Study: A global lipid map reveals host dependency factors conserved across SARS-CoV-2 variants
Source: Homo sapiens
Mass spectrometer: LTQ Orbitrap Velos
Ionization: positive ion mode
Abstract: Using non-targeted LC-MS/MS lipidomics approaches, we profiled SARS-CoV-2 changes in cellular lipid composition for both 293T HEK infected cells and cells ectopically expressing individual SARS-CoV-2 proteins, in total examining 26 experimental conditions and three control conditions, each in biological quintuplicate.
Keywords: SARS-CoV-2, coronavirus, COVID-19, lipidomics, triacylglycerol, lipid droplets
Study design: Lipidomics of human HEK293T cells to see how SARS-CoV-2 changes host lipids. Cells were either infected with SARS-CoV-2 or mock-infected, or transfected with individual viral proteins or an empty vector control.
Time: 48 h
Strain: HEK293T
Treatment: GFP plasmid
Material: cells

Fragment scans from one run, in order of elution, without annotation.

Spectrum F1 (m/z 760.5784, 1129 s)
strong [>20%]: 184.0435, 185.0461, 701.6168
weak [<20%]: 186.0468, 700.8216

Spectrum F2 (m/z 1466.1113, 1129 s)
strong [>20%]: 732.5897, 733.5866, 734.5847
weak [<20%]: 746.5564, 747.5706, 748.6653, 916.7200, 1407.2097

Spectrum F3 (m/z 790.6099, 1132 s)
strong [>20%]: 649.6440
weak [<20%]: 184.0649, 605.5918, 731.5522, 732.6022

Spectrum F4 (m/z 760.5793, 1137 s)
strong [>20%]: 184.0131, 185.0287
weak [<20%]: 186.1053

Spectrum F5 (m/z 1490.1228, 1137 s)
strong [>20%]: 732.5139, 758.5507
weak [<20%]: 746.5170, 772.5616, 915.6163, 941.5538, 1431.0374

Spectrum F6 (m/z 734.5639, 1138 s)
strong [>20%]: 184.0354, 185.0794
weak [<20%]: 186.0568, 482.3633

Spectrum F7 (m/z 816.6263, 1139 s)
strong [>20%]: 631.5714, 757.6219, 758.5909
weak [<20%]: 675.7109, 756.5443

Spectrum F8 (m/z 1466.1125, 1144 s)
strong [>20%]: 732.6006, 733.5985, 734.5886
weak [<20%]: 746.5956, 747.5840, 748.6293, 916.6940, 917.7058, 1407.1819

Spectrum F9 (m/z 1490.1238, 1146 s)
strong [>20%]: 732.5522, 758.5109
weak [<20%]: 731.8852, 746.5159, 772.5215, 915.6200, 941.6774, 1431.1014

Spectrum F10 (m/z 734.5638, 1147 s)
strong [>20%]: 184.0455, 185.0542
weak [<20%]: 186.0676

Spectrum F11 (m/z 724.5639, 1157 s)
strong [>20%]: 543.6190, 561.6296, 705.6561

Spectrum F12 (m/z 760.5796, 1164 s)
strong [>20%]: 184.0405, 185.0597
weak [<20%]: 186.0361, 478.2443, 506.2507, 701.5787, 717.4827
